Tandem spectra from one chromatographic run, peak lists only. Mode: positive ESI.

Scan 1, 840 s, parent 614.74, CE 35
m/z 597.33 = 1.000

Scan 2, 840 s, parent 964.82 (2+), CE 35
m/z 335.34 = 0.036, 1773.52 = 0.035, 1803.58 = 1.000, 1805.98 = 0.026, 1830.13 = 0.024, 1839.55 = 0.031, 1862.99 = 0.020, 1868.35 = 0.684, 1880.51 = 0.413, 1890.77 = 0.165, 1900.00 = 0.075, 1901.32 = 0.034, 1904.48 = 0.077, 1912.59 = 0.024, 1919.33 = 0.068, 1920.55 = 0.023

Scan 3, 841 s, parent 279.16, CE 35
m/z 148.97 = 0.207, 165.19 = 0.024, 166.91 = 0.175, 204.35 = 0.122, 204.95 = 1.000, 221.20 = 0.024, 232.91 = 0.041, 237.03 = 0.039, 237.96 = 0.026, 251.34 = 0.023, 258.59 = 0.031, 261.06 = 0.102

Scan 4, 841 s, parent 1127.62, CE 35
m/z 559.99 = 0.499, 698.65 = 0.893, 1091.53 = 1.000

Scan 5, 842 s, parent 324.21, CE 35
m/z 212.08 = 0.040, 268.15 = 1.000

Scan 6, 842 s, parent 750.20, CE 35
m/z 732.46 = 1.000

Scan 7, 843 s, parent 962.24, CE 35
m/z 620.87 = 0.694, 936.39 = 0.095, 943.44 = 0.175, 944.72 = 1.000

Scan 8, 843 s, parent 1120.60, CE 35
m/z 346.46 = 0.687, 353.49 = 0.181, 970.06 = 0.167, 989.73 = 1.000, 1040.86 = 0.282

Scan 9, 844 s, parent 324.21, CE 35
m/z 268.15 = 1.000

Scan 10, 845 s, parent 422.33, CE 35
m/z 185.21 = 0.035, 260.47 = 0.059, 359.65 = 0.024, 375.79 = 0.022, 378.90 = 0.080, 380.77 = 0.062, 384.00 = 0.032, 391.11 = 1.000, 402.08 = 0.024, 403.85 = 0.060, 406.99 = 0.021, 422.68 = 0.045

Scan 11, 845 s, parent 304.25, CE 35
m/z 198.92 = 0.120, 258.11 = 0.085, 258.81 = 0.057, 262.91 = 0.519, 263.94 = 0.085, 268.34 = 0.077, 271.80 = 0.021, 276.82 = 0.028, 286.22 = 0.241, 286.92 = 1.000, 294.69 = 0.051

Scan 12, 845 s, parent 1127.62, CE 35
m/z 448.14 = 1.000

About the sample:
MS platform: LTQ-FT (Thermo Fisher Scientific)
This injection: blank injection
Title: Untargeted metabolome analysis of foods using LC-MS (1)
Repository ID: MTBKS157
